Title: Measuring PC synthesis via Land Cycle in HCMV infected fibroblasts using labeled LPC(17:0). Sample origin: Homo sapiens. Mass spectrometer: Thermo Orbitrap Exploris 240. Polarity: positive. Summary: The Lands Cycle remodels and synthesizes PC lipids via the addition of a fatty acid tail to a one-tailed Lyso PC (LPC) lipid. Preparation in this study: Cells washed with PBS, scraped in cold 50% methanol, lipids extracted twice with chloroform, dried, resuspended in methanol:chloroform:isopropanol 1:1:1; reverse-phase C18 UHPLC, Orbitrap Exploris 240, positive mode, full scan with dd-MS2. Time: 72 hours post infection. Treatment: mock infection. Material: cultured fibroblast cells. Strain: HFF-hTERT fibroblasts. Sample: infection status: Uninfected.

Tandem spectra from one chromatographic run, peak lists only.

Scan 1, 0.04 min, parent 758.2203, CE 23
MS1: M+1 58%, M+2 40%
Trace (<5%): 92.0838,175.1872,335.8695,369.1215,432.4375,507.4847,748.8861 | Minor (5-25%): 149.0452,167.0558,221.0852,225.0424,228.9707,239.0949,295.1030,341.0187,353.0238,700.8276,758.2227 | Major (25-60%): 281.0510,355.0699,359.0278,415.0364,429.0882,503.1071 | Dominant (>60%): 299.0618

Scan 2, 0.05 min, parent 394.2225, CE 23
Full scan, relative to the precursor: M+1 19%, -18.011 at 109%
Major (25-60%): 118.7707 | Dominant (>60%): 64.1558,88.9781,144.3593,277.4935

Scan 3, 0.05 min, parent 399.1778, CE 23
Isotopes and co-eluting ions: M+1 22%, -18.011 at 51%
Trace (<5%): 68.0392,88.9782,351.8015,367.2517 | Dominant (>60%): 399.1777

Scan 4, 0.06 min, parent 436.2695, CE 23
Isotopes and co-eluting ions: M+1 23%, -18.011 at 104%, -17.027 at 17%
Major (25-60%): 88.9782,129.1125,137.9659,163.1713,390.8228 | Dominant (>60%): 228.9687

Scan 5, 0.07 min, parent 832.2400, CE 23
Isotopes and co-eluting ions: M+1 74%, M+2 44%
Minor (5-25%): 124.0787,202.0894,221.0848,239.0948,246.9316,281.0514,295.1017,359.0295,415.0369,429.0884,481.3324,489.0505,507.1750,557.8848,767.6513 | Major (25-60%): 299.0625 | Dominant (>60%): 355.0702

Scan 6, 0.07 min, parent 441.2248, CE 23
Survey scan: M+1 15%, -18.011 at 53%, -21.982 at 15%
Trace (<5%): 50.9945,209.2172,228.9659,230.9787,294.2638,377.0777 | Minor (5-25%): 202.0894 | Dominant (>60%): 441.2241

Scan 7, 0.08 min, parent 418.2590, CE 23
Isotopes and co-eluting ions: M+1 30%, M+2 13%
Dominant (>60%): 54.0303,81.9398,87.0830,88.9783,93.0671,177.1403,187.9558,195.1491,199.0562,228.9643,396.9131,402.8814

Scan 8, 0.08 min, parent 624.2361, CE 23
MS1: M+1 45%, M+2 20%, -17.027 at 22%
Major (25-60%): 117.0019,129.9267,419.4542,541.5157,551.9648 | Dominant (>60%): 202.0896,228.9692

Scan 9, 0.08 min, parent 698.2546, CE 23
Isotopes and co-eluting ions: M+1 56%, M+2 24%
Major (25-60%): 93.1075,102.8816,363.2329,369.1223,386.4543,456.2934 | Dominant (>60%): 202.0896,228.9617,393.9087,579.1932

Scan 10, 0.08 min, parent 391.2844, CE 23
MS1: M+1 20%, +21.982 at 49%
Major (25-60%): 69.9625,211.8521 | Dominant (>60%): 88.9782,202.0895

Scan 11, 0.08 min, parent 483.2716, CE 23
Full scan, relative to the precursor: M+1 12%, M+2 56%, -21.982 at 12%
Major (25-60%): 69.8839,147.8865,191.1963,193.1606,294.1308,314.8800,396.0005 | Dominant (>60%): 202.0894

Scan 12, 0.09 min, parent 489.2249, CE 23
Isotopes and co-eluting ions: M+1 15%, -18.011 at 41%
Trace (<5%): 96.9218,114.1168,118.0195,127.1058 | Dominant (>60%): 489.2251

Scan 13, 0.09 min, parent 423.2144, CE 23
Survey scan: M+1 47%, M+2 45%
Trace (<5%): 90.8801,110.0428,133.0618,262.7484 | Minor (5-25%): 202.0894,228.9699,298.0412,316.9641,318.0316 | Dominant (>60%): 423.2140

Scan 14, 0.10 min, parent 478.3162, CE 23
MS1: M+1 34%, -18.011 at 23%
Dominant (>60%): 229.7419,285.8688,359.6719,361.9102,426.3972

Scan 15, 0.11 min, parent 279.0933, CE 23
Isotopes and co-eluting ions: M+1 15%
Minor (5-25%): 79.0021,142.0648,181.2183 | Dominant (>60%): 279.0932

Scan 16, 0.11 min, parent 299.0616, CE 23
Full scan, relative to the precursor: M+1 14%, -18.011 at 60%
Major (25-60%): 60.0423,256.7885,267.3311 | Dominant (>60%): 60.9901,225.1272,299.0625

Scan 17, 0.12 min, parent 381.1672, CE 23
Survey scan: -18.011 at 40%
Minor (5-25%): 51.9043,83.9422,103.9488,135.0516,138.9814,184.9594,210.2049,311.9074,357.0087 | Dominant (>60%): 381.1672

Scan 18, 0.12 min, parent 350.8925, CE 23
Dominant (>60%): 62.0428,113.0852,122.0081,169.8880,301.8616

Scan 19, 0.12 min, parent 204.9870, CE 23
Minor (5-25%): 138.0740,202.0895 | Major (25-60%): 88.9784 | Dominant (>60%): 204.9871

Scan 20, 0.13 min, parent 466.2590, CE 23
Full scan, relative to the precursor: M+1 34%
Dominant (>60%): 50.1234,72.9244,76.5014,95.5167,153.2813,230.3008,245.0958,271.2143

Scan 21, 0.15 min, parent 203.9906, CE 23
Minor (5-25%): 99.9342,146.9695,157.1704 | Dominant (>60%): 203.9906

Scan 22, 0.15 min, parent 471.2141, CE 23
Minor (5-25%): 95.8591,254.3207,267.0875,341.9512,356.7499,468.5231 | Dominant (>60%): 471.2137

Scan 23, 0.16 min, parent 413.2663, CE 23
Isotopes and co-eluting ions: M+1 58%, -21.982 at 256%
Minor (5-25%): 71.9217,81.0007,88.9784,102.0439,158.7978,179.1539,258.9489 | Dominant (>60%): 413.2655

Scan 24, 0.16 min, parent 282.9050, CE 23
Dominant (>60%): 53.9423,64.0208,150.0892,184.1543,192.8299,197.1558,198.0533,209.8374

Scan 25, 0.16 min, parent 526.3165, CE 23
Dominant (>60%): 89.0923,116.9105,164.1564,181.9013,182.1863,236.2921

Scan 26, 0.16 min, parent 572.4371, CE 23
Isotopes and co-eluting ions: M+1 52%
Dominant (>60%): 70.3211,72.6051,99.3115,110.7809,129.0340,131.1510,159.7594,192.7422,228.9603

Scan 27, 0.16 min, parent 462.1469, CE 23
Major (25-60%): 142.1894,390.9262,401.9336,412.9980 | Dominant (>60%): 202.0896,237.1291

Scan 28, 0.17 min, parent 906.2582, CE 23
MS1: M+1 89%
Major (25-60%): 170.1347,529.9395,536.6095,866.1334 | Dominant (>60%): 148.0165,202.0893,355.0712

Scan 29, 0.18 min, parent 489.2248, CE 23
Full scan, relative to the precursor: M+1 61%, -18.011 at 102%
Major (25-60%): 63.9042,267.8420 | Dominant (>60%): 202.0895,228.9576,228.9723

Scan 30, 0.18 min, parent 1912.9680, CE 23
Dominant (>60%): 200.3573,202.3784,230.9717,269.7797,357.4536,601.1119,748.7480,1228.9534,1543.4175,1655.0276

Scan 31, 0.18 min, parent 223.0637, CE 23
Minor (5-25%): 87.0614,97.9390,100.9073,124.9703,127.9387 | Dominant (>60%): 223.0640

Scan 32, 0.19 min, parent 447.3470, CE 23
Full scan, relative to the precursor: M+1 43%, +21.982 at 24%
Dominant (>60%): 58.2692,61.8638,106.5726,108.6318,117.3110,136.9214,171.4654,175.0455,225.3811,352.4443,388.5007,429.1444

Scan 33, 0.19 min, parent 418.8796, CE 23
Dominant (>60%): 86.0475,152.9776,172.8481,187.9764,395.0891,399.4048

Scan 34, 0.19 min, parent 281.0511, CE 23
Major (25-60%): 50.9188,51.9200,65.8990,131.1650,133.1389,223.1436,228.9697 | Dominant (>60%): 281.0513

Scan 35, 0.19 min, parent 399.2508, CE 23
Major (25-60%): 51.0214,79.9326,96.0332,164.8599,303.6756,304.2377,364.0245 | Dominant (>60%): 202.0659

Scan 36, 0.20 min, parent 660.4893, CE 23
Major (25-60%): 425.7142 | Dominant (>60%): 228.9673,307.9445,374.7021,456.1555,500.3009

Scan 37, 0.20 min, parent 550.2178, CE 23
Dominant (>60%): 71.5551,74.1686,88.6938,135.2522,151.4693,168.5091,195.6141,244.2336,501.1565

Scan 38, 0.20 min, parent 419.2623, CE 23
Dominant (>60%): 53.9395,57.9317,57.9653,96.0136,104.0285,187.9274,254.9731,360.7386

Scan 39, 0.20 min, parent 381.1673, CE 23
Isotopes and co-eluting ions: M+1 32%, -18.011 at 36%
Minor (5-25%): 83.0667,187.0488,274.7589,300.3221,322.8395 | Major (25-60%): 202.0894,228.9564 | Dominant (>60%): 228.9687

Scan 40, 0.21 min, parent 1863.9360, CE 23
Major (25-60%): 152.4030,216.2146,224.6960,371.6087,682.9523,724.5986 | Dominant (>60%): 202.0894,215.6405,1206.5173,1286.3708,1660.9194

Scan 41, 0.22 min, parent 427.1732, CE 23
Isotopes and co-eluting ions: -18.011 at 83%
Minor (5-25%): 57.9709,83.8715 | Major (25-60%): 179.9413,202.0896,423.4290 | Dominant (>60%): 228.9602,228.9756,427.1733

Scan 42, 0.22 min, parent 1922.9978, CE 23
Minor (5-25%): 350.5190,844.8458,949.1187 | Major (25-60%): 1406.3029 | Dominant (>60%): 228.9664

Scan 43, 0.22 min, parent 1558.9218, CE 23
Major (25-60%): 208.5953,211.8890,228.9595,319.5244,395.5179,759.9433,815.0817,830.7743 | Dominant (>60%): 202.0893,455.6803,1550.2644

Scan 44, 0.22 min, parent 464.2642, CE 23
Dominant (>60%): 50.8975,126.1562,169.2048,312.9692,442.3997

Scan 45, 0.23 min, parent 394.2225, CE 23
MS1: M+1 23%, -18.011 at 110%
Dominant (>60%): 53.9324,58.9395,74.9082,88.9783,158.1345,252.7946,349.6561

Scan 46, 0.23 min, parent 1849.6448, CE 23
Minor (5-25%): 154.5597,157.5414,200.7722,497.9900,1386.9999,1482.7363 | Dominant (>60%): 202.0781

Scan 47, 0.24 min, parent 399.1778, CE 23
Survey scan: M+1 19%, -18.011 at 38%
Trace (<5%): 57.9213,66.9728,138.8536,138.8768,158.1907,159.9939,314.7778 | Minor (5-25%): 202.0779 | Dominant (>60%): 399.1779

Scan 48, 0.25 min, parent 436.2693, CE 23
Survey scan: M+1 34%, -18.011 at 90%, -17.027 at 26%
Minor (5-25%): 50.9969,72.0112,77.8822,88.9782,143.9651,203.0819,204.2326,354.1953 | Major (25-60%): 228.9626 | Dominant (>60%): 202.0783

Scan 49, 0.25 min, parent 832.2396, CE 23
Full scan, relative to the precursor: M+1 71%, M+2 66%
Minor (5-25%): 105.0036,221.0844,239.0959,250.9178,281.0511,415.0390,429.7286,503.1064 | Major (25-60%): 202.0779,299.0621 | Dominant (>60%): 355.0700

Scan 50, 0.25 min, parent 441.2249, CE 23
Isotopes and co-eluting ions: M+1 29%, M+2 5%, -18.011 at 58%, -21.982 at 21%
Trace (<5%): 79.0108,392.0466 | Minor (5-25%): 202.0776 | Dominant (>60%): 441.2246

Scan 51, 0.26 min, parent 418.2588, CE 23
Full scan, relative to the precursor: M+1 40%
Minor (5-25%): 105.0220,167.9760,244.1343,325.6837,410.1101 | Dominant (>60%): 202.0780
